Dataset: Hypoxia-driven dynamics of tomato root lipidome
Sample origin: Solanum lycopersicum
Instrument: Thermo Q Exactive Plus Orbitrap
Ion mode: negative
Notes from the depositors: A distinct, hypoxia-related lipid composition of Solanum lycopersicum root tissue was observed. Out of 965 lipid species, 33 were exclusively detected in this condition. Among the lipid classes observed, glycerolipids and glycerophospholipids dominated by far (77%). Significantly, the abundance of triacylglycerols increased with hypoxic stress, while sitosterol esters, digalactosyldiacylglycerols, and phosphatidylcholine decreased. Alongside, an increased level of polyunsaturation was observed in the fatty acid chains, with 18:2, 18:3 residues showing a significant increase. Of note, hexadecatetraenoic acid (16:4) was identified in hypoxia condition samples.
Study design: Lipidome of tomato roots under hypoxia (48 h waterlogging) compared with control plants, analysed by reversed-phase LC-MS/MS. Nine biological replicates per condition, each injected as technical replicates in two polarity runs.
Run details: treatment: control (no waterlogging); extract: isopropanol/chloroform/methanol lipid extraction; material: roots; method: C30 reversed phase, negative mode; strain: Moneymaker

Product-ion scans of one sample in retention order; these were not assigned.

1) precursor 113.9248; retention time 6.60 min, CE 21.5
66.0033[2]
68.9942[26]
69.9975[20]
92.0736[2]
97.9298[11]
113.9248[100]

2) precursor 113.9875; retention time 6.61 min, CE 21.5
53.9442[5]
68.9941[100]
69.9975[95]
84.9412[7]
97.9299[40]
113.9875[18]

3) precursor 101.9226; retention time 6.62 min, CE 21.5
99.9242[100]
101.9226[40]

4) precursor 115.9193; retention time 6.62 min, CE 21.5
70.8465[1]
70.8508[1]
99.9242[11]
115.9192[100]

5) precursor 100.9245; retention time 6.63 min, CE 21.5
94.0427[1]
100.9245[100]

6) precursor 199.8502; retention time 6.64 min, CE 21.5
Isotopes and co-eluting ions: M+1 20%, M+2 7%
99.9241[4]
101.0786[1]
120.1207[1]
194.2031[1]
199.8501[100]

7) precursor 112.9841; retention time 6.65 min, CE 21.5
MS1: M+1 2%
68.9942[100]
112.9841[11]

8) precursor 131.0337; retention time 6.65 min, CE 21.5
78.9341[8]
87.0435[27]
99.9243[56]
113.9248[100]

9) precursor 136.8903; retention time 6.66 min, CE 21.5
83.9936[3]
93.0332[5]
93.0440[4]
136.8904[100]

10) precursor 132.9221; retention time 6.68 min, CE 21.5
100.9320[6]
115.9192[100]
132.9220[19]

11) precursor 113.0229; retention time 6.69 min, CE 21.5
68.9942[100]

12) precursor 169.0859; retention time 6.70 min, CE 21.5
88.0112[8]
125.0957[100]
144.1767[8]
169.0861[40]

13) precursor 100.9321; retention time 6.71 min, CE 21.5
99.9242[38]
100.8980[1]
100.9245[42]
100.9321[100]
100.9627[1]

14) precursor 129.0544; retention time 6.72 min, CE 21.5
70.9032[100]
99.9244[18]
129.0541[19]

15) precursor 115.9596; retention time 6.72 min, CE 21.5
99.9242[100]
115.9605[6]

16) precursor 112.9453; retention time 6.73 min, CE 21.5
68.9942[100]

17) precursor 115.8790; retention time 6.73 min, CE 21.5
99.9242[100]

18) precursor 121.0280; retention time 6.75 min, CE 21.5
69.3713[79]
76.5141[4]
78.5138[4]
79.3809[3]
80.2786[3]
97.2635[6]
97.2690[7]
106.5964[4]
121.0280[100]

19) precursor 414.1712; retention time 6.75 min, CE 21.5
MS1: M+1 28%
99.9242[71]
100.9319[17]
108.0288[14]
115.9190[34]
116.9267[15]
144.9220[48]
304.9243[12]
369.1728[100]

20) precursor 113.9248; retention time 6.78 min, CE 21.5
68.9942[38]
69.9975[35]
97.9298[12]
113.9248[100]

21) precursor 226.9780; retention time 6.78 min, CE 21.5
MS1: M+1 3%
68.9941[7]
70.9418[8]
112.9841[100]

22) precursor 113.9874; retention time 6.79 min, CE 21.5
68.9942[100]
69.9975[79]
97.9298[34]
113.9878[17]

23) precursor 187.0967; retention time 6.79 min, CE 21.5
66.8820[4]
97.9298[6]
98.9373[6]
99.9242[6]
113.9249[19]
115.9185[4]
125.0956[44]
142.8964[9]
143.8974[8]
158.8917[11]
159.8926[14]
187.0966[100]

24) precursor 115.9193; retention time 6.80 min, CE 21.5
99.9243[9]
115.9193[100]

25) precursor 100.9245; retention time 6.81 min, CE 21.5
83.9291[2]
100.9245[100]

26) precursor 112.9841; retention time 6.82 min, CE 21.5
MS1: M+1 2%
68.9942[100]
112.9841[10]

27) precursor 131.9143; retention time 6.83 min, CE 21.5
99.9242[13]
100.9320[5]
115.9192[100]

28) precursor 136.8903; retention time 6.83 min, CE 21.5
93.0329[7]
93.0445[5]
136.8905[100]

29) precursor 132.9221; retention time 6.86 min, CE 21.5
100.9320[7]
115.9193[100]
116.9193[5]
132.9221[21]

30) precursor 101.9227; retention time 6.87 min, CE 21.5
99.9242[100]
101.9225[44]

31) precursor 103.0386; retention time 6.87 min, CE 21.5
57.0329[77]
59.0484[28]
95.0605[19]
100.9246[100]
103.0386[56]

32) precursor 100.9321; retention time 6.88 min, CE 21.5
70.9176[3]
100.9321[100]

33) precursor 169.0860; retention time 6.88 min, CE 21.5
66.0087[7]
106.9663[6]
125.0957[100]
169.0855[34]

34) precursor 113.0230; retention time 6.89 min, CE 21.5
68.9942[100]

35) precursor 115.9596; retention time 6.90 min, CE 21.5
99.9242[100]
115.9629[5]

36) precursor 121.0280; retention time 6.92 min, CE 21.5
70.9614[16]
99.0889[4]
121.0281[100]

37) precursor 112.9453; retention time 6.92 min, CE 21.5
68.9942[100]

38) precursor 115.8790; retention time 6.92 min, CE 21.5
69.3695[34]
69.3738[12]
99.9243[100]

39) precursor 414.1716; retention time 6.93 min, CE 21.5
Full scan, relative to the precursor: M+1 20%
58.9419[8]
60.0344[8]
60.0374[9]
99.9243[34]
115.9192[35]
144.9223[40]
163.8611[9]
369.1738[100]

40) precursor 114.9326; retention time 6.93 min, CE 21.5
68.9941[17]
70.0461[11]
70.0505[9]
97.9297[12]
99.9243[81]
114.9326[100]

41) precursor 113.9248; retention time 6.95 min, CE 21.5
57.9482[2]
59.0484[2]
68.9942[36]
69.0739[2]
69.9976[30]
70.9399[7]
97.9297[9]
113.9248[100]

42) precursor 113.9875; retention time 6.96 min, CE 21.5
68.9942[100]
69.9976[83]
97.9298[25]
113.9874[16]

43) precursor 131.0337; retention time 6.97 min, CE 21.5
85.0642[11]
87.0435[13]
99.9243[56]
113.9248[100]
131.0334[12]

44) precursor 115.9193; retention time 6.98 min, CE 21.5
70.4660[3]
99.9242[10]
115.9192[100]

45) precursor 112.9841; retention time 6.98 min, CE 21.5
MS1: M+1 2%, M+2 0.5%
68.9942[100]
112.9841[11]

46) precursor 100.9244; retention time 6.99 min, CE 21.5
75.0140[1]
83.9291[2]
100.9245[100]

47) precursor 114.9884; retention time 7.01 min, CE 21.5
68.9943[17]
97.9298[9]
99.9242[100]

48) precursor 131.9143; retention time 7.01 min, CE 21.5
70.5728[6]
99.9244[13]
100.9321[5]
115.9193[100]

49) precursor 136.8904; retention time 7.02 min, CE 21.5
51.9782[3]
93.0330[8]
136.8904[100]

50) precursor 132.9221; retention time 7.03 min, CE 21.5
100.9322[6]
115.9193[100]
116.9195[5]
132.9221[18]

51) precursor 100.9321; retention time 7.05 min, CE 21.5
63.0114[1]
74.9425[1]
100.9321[100]

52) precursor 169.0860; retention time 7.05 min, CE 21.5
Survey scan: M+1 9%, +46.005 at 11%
70.9132[21]
70.9175[21]
71.0489[13]
125.0590[10]
125.0958[100]
169.0857[28]

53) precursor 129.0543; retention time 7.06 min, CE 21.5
52.8657[8]
69.6099[37]
69.6142[100]
85.0278[11]
88.7951[8]
97.2656[12]
99.9242[15]
122.7411[8]

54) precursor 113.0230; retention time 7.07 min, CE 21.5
68.9942[100]

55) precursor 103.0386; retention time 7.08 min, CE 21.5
57.0330[84]
59.0486[25]
100.9063[19]
100.9243[100]
103.0387[67]

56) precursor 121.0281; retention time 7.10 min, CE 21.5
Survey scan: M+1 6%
75.0971[4]
80.0002[5]
94.0885[4]
98.0004[4]
104.8759[4]
121.0281[100]

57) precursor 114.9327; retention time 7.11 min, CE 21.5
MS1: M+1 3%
68.9942[16]
70.0451[6]
70.0491[18]
97.9299[13]
99.9242[86]
114.9326[100]

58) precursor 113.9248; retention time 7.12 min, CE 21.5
68.9942[32]
69.9976[29]
93.9053[1]
97.9295[9]
113.9248[100]

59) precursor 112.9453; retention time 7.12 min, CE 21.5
68.9942[100]

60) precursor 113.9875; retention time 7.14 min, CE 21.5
62.0231[6]
68.9942[100]
69.9976[98]
97.9297[42]
113.9874[17]

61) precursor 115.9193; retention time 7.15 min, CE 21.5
99.9242[10]
115.9193[100]

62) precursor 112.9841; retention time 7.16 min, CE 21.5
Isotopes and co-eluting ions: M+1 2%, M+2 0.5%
68.9942[100]
112.9841[10]

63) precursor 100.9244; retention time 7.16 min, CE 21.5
87.9335[1]
100.9245[100]
